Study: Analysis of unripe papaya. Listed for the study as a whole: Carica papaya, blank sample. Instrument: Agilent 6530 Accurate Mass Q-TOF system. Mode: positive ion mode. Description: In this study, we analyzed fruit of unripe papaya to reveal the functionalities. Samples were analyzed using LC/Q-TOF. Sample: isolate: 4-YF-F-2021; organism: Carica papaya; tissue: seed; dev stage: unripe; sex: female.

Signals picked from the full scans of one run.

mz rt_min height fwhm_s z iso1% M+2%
377.324 35.05 1.2e3 12 - - -
427.367 35.05 1.5e3 2 - - -
193.143 35.05 1.4e3 26 - - -
226.179 35.07 1.2e3 18 - - -
427.308 35.08 1.3e3 3 - - -
333.298 35.09 1.8e3 13 - - -
452.326 35.10 1.7e3 7 - - -
441.299 35.10 2.9e3 16 - - -
289.270 35.11 2.0e3 15 - - -
151.096 35.11 1.6e3 13 - - -
457.271 35.11 1.8e3 11 1 28 -
306.297 35.12 1.9e3 10 - - -
230.247 35.13 1.4e3 2 - - -
419.476 35.14 2.1e3 1 - - -
484.379 35.14 1.2e3 6 - - -
107.070 35.14 2.8e3 14 - - -
427.372 35.14 1.6e3 4 - - -
451.357 35.14 1.2e3 13 - - -
244.189 35.16 1.2e3 10 - - -
427.370 35.18 1.7e3 3 - - -
427.307 35.19 1.2e3 4 - - -
441.299 35.20 2.5e3 7 - - -
172.096 35.21 2.2e3 13 - - -
449.331 35.21 1.5e3 10 - - -
440.354 35.21 1.3e3 6 - - -
629.376 35.21 1.3e3 9 - - -
117.090 35.21 1.2e3 14 - - -
477.365 35.21 2.2e3 24 - - -
124.086 35.22 1.2e3 2 - - -
629.373 35.23 1.4e3 9 - - -
544.453 35.23 2.5e3 48 - - -
207.159 35.24 1.3e3 9 - - -
421.321 35.25 2.6e3 29 1 26 -
405.296 35.26 1.5e3 10 - - -
450.354 35.26 3.3e3 45 - - -
366.406 35.27 1.7e3 19 - - -
394.347 35.27 1.3e3 6 - - -
452.325 35.29 1.6e3 6 - - -
115.086 35.29 1.2e3 1 - - -
304.296 35.31 1.2e3 10 - - -
124.086 35.31 1.3e3 4 - - -
226.178 35.32 1.2e3 4 - - -
438.378 35.32 1.3e3 5 - - -
179.069 35.32 1.2e3 19 - - -
296.126 35.33 2.7e3 5 - - -
471.334 35.33 1.2e3 7 - - -
101.070 35.33 1.9e3 6 - - -
458.290 35.33 1.6e3 5 - - -
233.114 35.33 1.3e3 4 - - -
443.284 35.34 2.5e3 7 1 27 -
452.333 35.34 1.3e3 2 - - -
233.119 35.35 1.4e3 5 - - -
817.437 35.35 1.3e3 5 1 51 -
59.060 35.35 2.9e3 14 - - -
155.150 35.35 1.2e3 16 - - -
150.026 35.36 2.5e3 5 - - -
438.372 35.37 1.3e3 8 - - -
442.271 35.38 2.7e3 5 - - -
442.278 35.40 2.0e3 2 - - -
394.351 35.40 1.7e3 5 - - -
172.098 35.41 2.0e3 2 - - -
403.235 35.41 1.3e3 2 - - -
419.476 35.41 1.4e3 2 - - -
291.193 35.41 1.2e3 3 - - -
130.050 35.41 1.5e3 3 - - -
244.189 35.41 1.3e3 8 - - -
452.326 35.43 1.6e3 7 - - -
405.280 35.43 1.2e3 1 - - -
226.178 35.43 1.4e3 11 - - -
179.069 35.44 1.4e3 7 - - -
207.160 35.44 1.2e3 12 - - -
427.308 35.45 1.2e3 4 - - -
205.141 35.45 1.2e3 10 - - -
240.131 35.46 1.2e3 5 - - -
205.084 35.47 1.5e3 35 - - -
440.356 35.47 1.3e3 15 - - -
394.347 35.47 1.2e3 7 - - -
107.070 35.47 1.2e3 15 - - -
230.246 35.48 1.7e3 21 - - -
130.158 35.48 1.7e3 16 - - -
449.332 35.48 1.4e3 6 - - -
629.374 35.50 1.4e3 10 - - -
172.097 35.50 2.0e3 10 - - -
477.363 35.51 2.0e3 22 - - -
207.159 35.51 1.2e3 7 - - -
304.297 35.53 1.2e3 13 - - -
117.091 35.53 1.4e3 11 - - -
546.480 35.53 1.2e3 8 - - -
352.314 35.53 1.2e3 5 - - -
572.433 35.54 1.2e3 7 - - -
456.285 35.55 2.4e3 4 - - -
392.287 35.55 1.5e3 15 - - -
321.203 35.55 3.4e3 3 - - -
444.392 35.55 1.1e3 9 - - -
321.204 35.56 3.2e3 4 1 34 -
244.192 35.57 1.3e3 3 - - -
400.241 35.59 1.1e3 2 - - -
456.285 35.59 1.9e3 10 - - -
452.326 35.59 1.5e3 3 - - -
405.298 35.59 1.4e3 19 - - -
528.407 35.59 1.2e3 4 - - -
230.246 35.60 1.5e3 16 - - -
427.366 35.62 1.9e3 3 - - -
115.080 35.62 1.2e3 2 - - -
457.271 35.63 1.5e3 2 - - -
205.084 35.63 1.3e3 11 - - -
180.072 35.65 1.5e3 6 - - -
292.197 35.65 1.8e3 7 - - -
449.331 35.66 1.2e3 5 - - -
419.473 35.66 2.1e3 2 - - -
441.303 35.69 1.9e3 18 - - -
452.334 35.69 1.4e3 3 - - -
228.195 35.71 2.7e3 10 - - -
207.160 35.72 1.2e3 6 - - -
117.091 35.72 1.2e3 11 - - -
158.082 35.73 1.2e3 7 - - -
172.098 35.73 2.0e3 3 - - -
493.348 35.74 1.4e3 4 - - -
440.357 35.74 1.2e3 7 - - -
155.151 35.74 1.2e3 2 - - -
115.081 35.75 1.5e3 2 - - -
226.179 35.75 1.7e3 7 - - -
127.146 35.76 1.7e3 22 - - -
449.330 35.76 1.4e3 8 - - -
293.185 35.76 1.2e3 1 - - -
403.231 35.77 1.7e3 20 - - -
456.288 35.77 1.2e3 3 - - -
205.084 35.77 1.4e3 10 - - -
331.284 35.78 1.3e3 3 - - -
392.283 35.78 1.9e3 2 - - -
284.282 35.79 1.3e3 4 - - -
275.165 35.79 1.5e3 6 - - -
452.324 35.79 1.3e3 2 - - -
133.064 35.80 1.6e3 5 - - -
172.131 35.80 1.6e3 6 - - -
490.396 35.80 1.5e3 4 - - -
172.096 35.82 1.7e3 4 - - -
371.431 35.82 1.8e3 7 - - -
419.472 35.84 3.2e3 3 - - -
502.407 35.84 2.3e3 3 - - -
441.298 35.84 2.2e3 7 - - -
71.086 35.85 1.2e3 12 - - -
304.297 35.87 1.2e3 10 - - -
503.408 35.90 1.3e3 5 - - -
456.281 35.90 1.2e3 3 - - -
392.285 35.90 1.9e3 22 - - -
403.231 35.90 1.6e3 6 - - -
130.049 35.90 1.8e3 17 - - -
449.328 35.92 1.4e3 10 - - -
205.084 35.92 1.3e3 3 - - -
628.371 35.93 3.2e3 96 - - -
441.311 35.93 1.5e3 3 - - -
572.431 35.93 1.2e3 7 - - -
292.197 35.94 1.6e3 5 - - -
244.188 35.94 1.3e3 17 - - -
228.194 35.95 3.0e3 17 1 20 -
278.209 35.95 3.0e3 5 - - -
427.372 35.95 2.6e3 30 1 43 -
629.376 35.95 1.7e3 22 - - -
565.559 35.95 1.2e3 18 - - -
279.208 35.95 1.2e3 1 - - -
112.038 35.95 1.2e3 3 - - -
172.098 35.96 2.2e3 5 - - -
207.157 35.96 1.1e3 1 - - -
444.390 35.97 1.3e3 15 - - -
419.469 35.98 3.1e3 4 - - -
405.296 35.98 1.4e3 12 - - -
529.416 35.98 2.0e3 21 1 51 -
328.254 35.98 1.7e3 8 - - -
127.109 35.99 1.6e3 4 - - -
403.230 35.99 1.5e3 18 - - -
334.290 35.99 1.2e3 2 - - -
312.360 35.99 1.8e3 43 - - -
493.348 36.00 2.8e3 21 - - -
477.364 36.01 1.9e3 28 - - -
540.441 36.01 1.2e3 20 - - -
452.323 36.02 1.4e3 4 - - -
503.409 36.02 1.8e3 25 - - -
317.265 36.03 1.6e3 9 1 30 -
193.144 36.03 1.3e3 6 - - -
103.955 36.03 1.4e3 49 - - -
441.306 36.04 1.8e3 5 - - -
328.259 36.04 1.5e3 2 - - -
207.159 36.04 1.4e3 4 - - -
155.149 36.04 1.3e3 14 - - -
628.376 36.04 2.4e3 3 1 50 -
516.419 36.04 1.7e3 14 - - -
328.256 36.04 1.2e3 5 - - -
452.317 36.05 1.5e3 4 - - -
419.469 36.09 2.6e3 2 - - -
496.416 36.09 1.7e3 6 - - -
226.176 36.09 1.6e3 2 - - -
261.109 36.09 1.5e3 10 - - -
496.419 36.11 1.6e3 3 - - -
629.374 36.11 1.4e3 4 - - -
161.060 36.11 1.2e3 7 - - -
449.333 36.14 1.4e3 3 - - -
172.098 36.14 1.9e3 13 - - -
450.354 36.15 2.1e3 25 1 40 -
441.304 36.16 2.0e3 11 - - -
484.379 36.16 1.3e3 10 - - -
452.383 36.16 2.8e3 5 - - -
658.515 36.16 1.4e3 13 - - -
193.143 36.17 1.5e3 7 - - -
516.420 36.17 1.4e3 23 - - -
392.288 36.18 1.4e3 2 - - -
328.255 36.18 1.3e3 4 - - -
405.291 36.19 1.3e3 3 - - -
672.523 36.20 1.5e3 9 - - -
422.322 36.21 1.4e3 7 - - -
509.321 36.22 2.5e3 26 - - -
427.309 36.22 1.3e3 2 - - -
392.283 36.23 2.1e3 3 - - -
496.416 36.23 1.9e3 11 - - -
452.385 36.24 2.2e3 3 - - -
275.162 36.24 1.6e3 16 - - -
275.163 36.24 2.2e3 8 - - -
457.274 36.24 1.5e3 29 - - -
336.317 36.25 1.3e3 15 - - -
368.574 36.26 2.2e3 3 - - -
151.097 36.26 1.2e3 3 - - -
493.350 36.27 2.3e3 13 - - -
628.495 36.27 1.7e3 6 - - -
354.334 36.28 1.8e3 11 - - -
629.470 36.28 1.5e3 2 - - -
122.095 36.28 1.3e3 17 - - -
115.084 36.28 1.3e3 32 - - -
403.226 36.28 1.3e3 1 - - -
341.390 36.28 1.2e3 1 - - -
312.357 36.29 1.3e3 3 - - -
226.178 36.31 2.1e3 28 - - -
659.521 36.31 1.1e3 6 - - -
452.383 36.31 2.8e3 5 - - -
427.307 36.31 1.1e3 2 - - -
364.339 36.32 2.6e3 18 1 36 -
449.326 36.32 1.3e3 1 - - -
193.143 36.33 1.3e3 19 - - -
115.083 36.34 1.4e3 5 - - -
403.233 36.34 1.2e3 4 - - -
427.371 36.35 2.5e3 17 - - -
230.246 36.35 1.4e3 48 - - -
452.318 36.36 1.5e3 3 - - -
419.469 36.38 2.4e3 6 - - -
368.575 36.38 1.8e3 6 - - -
449.330 36.38 1.5e3 2 - - -
389.267 36.38 1.5e3 5 - - -
616.463 36.38 1.2e3 6 - - -
304.295 36.38 1.3e3 9 - - -
107.070 36.39 1.5e3 21 - - -
155.151 36.39 1.3e3 4 - - -
444.389 36.39 1.2e3 3 - - -
629.374 36.40 1.3e3 19 - - -
422.326 36.40 1.1e3 3 - - -
172.097 36.41 2.1e3 29 - - -
291.193 36.41 2.2e3 10 - - -
584.470 36.41 2.0e3 9 1 50 -
444.386 36.42 1.4e3 2 - - -
396.330 36.42 1.2e3 7 - - -
408.364 36.42 2.6e3 21 - - -
117.092 36.42 1.3e3 14 - - -
341.394 36.43 1.4e3 9 - - -
484.382 36.43 1.2e3 12 - - -
427.366 36.43 2.1e3 3 - - -
659.521 36.43 1.8e3 4 - - -
403.230 36.43 1.3e3 11 - - -
228.194 36.44 3.1e3 22 - - -
122.095 36.45 1.3e3 17 - - -
572.437 36.45 1.1e3 4 - - -
427.372 36.45 2.4e3 6 - - -
427.308 36.45 1.2e3 3 - - -
327.251 36.47 1.7e3 8 - - -
668.613 36.47 3.3e3 19 1 47 -
370.428 36.47 1.8e3 12 - - -
144.980 36.48 1.4e3 11 - - -
555.171 36.49 2.2e3 5 - - -
304.295 36.49 1.2e3 20 - - -
556.170 36.50 1.7e3 5 1 45 -
373.101 36.50 1.3e3 1 - - -
291.195 36.50 2.0e3 4 - - -
368.574 36.50 1.4e3 3 - - -
540.443 36.51 2.5e3 7 1 36 -
392.287 36.51 2.0e3 23 - - -
372.098 36.51 1.3e3 4 - - -
522.593 36.54 1.9e3 20 - - -
449.331 36.54 1.3e3 8 - - -
740.629 36.54 1.3e3 6 - - -
672.538 36.54 1.2e3 1 - - -
629.374 36.54 1.2e3 5 - - -
493.357 36.56 1.3e3 8 - - -
659.521 36.58 1.8e3 23 - - -
496.418 36.59 3.0e3 7 - - -
427.370 36.59 2.3e3 6 - - -
823.506 36.59 1.5e3 42 - - -
368.575 36.60 1.2e3 2 - - -
158.152 36.60 1.2e3 16 - - -
698.585 36.60 1.2e3 13 - - -
497.414 36.60 1.1e3 9 - - -
449.328 36.61 1.5e3 1 - - -
193.145 36.61 1.4e3 5 - - -
405.294 36.61 1.2e3 8 - - -
419.470 36.63 1.5e3 2 - - -
427.308 36.63 1.3e3 6 2 51 -
291.195 36.63 2.0e3 18 - - -
421.323 36.63 1.7e3 6 - - -
229.196 36.64 1.6e3 4 - - -
261.113 36.65 1.3e3 2 - - -
230.243 36.65 1.3e3 2 - - -
616.464 36.65 1.4e3 13 - - -
418.364 36.66 1.4e3 3 - - -
440.355 36.67 1.2e3 25 - - -
198.183 36.67 2.3e3 6 - - -
427.372 36.67 2.3e3 4 - - -
430.363 36.67 1.7e3 7 - - -
214.178 36.67 1.7e3 8 - - -
486.390 36.67 1.5e3 8 - - -
368.314 36.67 1.2e3 5 - - -
408.304 36.68 2.1e3 2 - - -
209.156 36.68 2.5e3 7 - - -
229.197 36.68 2.1e3 6 - - -
445.381 36.68 2.8e3 7 - - -
191.143 36.69 1.9e3 5 - - -
424.281 36.69 1.7e3 9 - - -
377.227 36.70 2.1e3 6 - - -
173.130 36.70 1.3e3 6 - - -
431.377 36.70 1.3e3 8 - - -
193.145 36.70 1.2e3 15 - - -
245.191 36.70 1.2e3 8 - - -
101.069 36.71 1.2e3 2 - - -
427.365 36.72 2.2e3 1 - - -
668.614 36.73 1.3e3 9 - - -
449.336 36.73 1.2e3 3 - - -
433.325 36.74 1.2e3 2 - - -
453.382 36.75 1.4e3 3 - - -
628.372 36.77 1.7e3 42 - - -
405.296 36.77 1.5e3 2 - - -
427.305 36.77 1.3e3 3 2 53 -
370.424 36.77 1.2e3 2 - - -
115.085 36.78 1.9e3 36 - - -
347.311 36.79 1.7e3 10 1 28 -
450.350 36.79 1.6e3 2 - - -
114.090 36.79 1.8e3 18 - - -
434.190 36.79 1.5e3 2 - - -
370.428 36.79 1.2e3 14 - - -
365.342 36.80 1.1e3 9 - - -
403.231 36.81 1.2e3 7 - - -
320.312 36.81 1.1e3 7 - - -
230.245 36.82 1.2e3 14 - - -
312.359 36.83 1.5e3 54 1 29 -
449.331 36.83 1.3e3 13 - - -
172.095 36.83 2.0e3 7 - - -
450.355 36.83 1.4e3 3 - - -
408.355 36.85 1.6e3 3 - - -
303.287 36.85 1.3e3 8 - - -
684.554 36.86 1.2e3 24 1 49 88
207.159 36.86 1.2e3 4 - - -
405.298 36.87 1.3e3 8 - - -
346.292 36.88 1.4e3 6 - - -
408.359 36.89 1.3e3 3 - - -
291.192 36.89 1.6e3 9 1 31 -
466.385 36.90 2.0e3 10 - - -
493.387 36.90 1.7e3 7 1 51 -
688.193 36.90 1.4e3 12 - - -
427.372 36.92 2.6e3 18 - - -
436.347 36.93 1.5e3 10 - - -
230.243 36.93 1.5e3 3 - - -
450.352 36.94 1.3e3 7 - - -
115.085 36.94 2.1e3 31 - - -
427.309 36.96 1.4e3 4 - - -
408.305 36.96 1.4e3 2 - - -
626.495 36.97 2.6e3 43 - - -
449.325 36.97 1.4e3 3 - - -
639.607 36.97 1.3e3 9 - - -
453.374 36.97 2.9e3 14 1 31 -
405.301 36.98 1.3e3 1 - - -
155.151 36.98 1.2e3 5 - - -
209.155 37.00 1.9e3 2 - - -
430.361 37.00 1.7e3 9 - - -
214.178 37.00 1.6e3 8 - - -
408.356 37.00 1.4e3 2 - - -
59.060 37.00 2.9e3 27 - - -
486.389 37.00 2.1e3 6 - - -
191.142 37.00 1.5e3 5 - - -
436.343 37.01 1.2e3 1 - - -
208.167 37.01 3.7e3 7 - - -
431.376 37.01 1.7e3 7 - - -
433.327 37.01 1.3e3 5 - - -
211.165 37.01 1.2e3 5 - - -
198.183 37.02 3.6e3 7 - - -
418.366 37.02 2.3e3 8 - - -
408.306 37.02 2.0e3 3 1 33 -
638.602 37.02 1.9e3 18 - - -
193.151 37.02 1.9e3 8 - - -
771.641 37.02 1.6e3 5 - - -
209.158 37.02 2.2e3 7 - - -
173.129 37.02 1.3e3 3 - - -
163.134 37.03 3.1e3 6 - - -
107.071 37.04 1.1e3 26 - - -
408.313 37.04 1.9e3 3 - - -
230.245 37.04 1.3e3 6 - - -
230.244 37.05 1.3e3 14 - - -
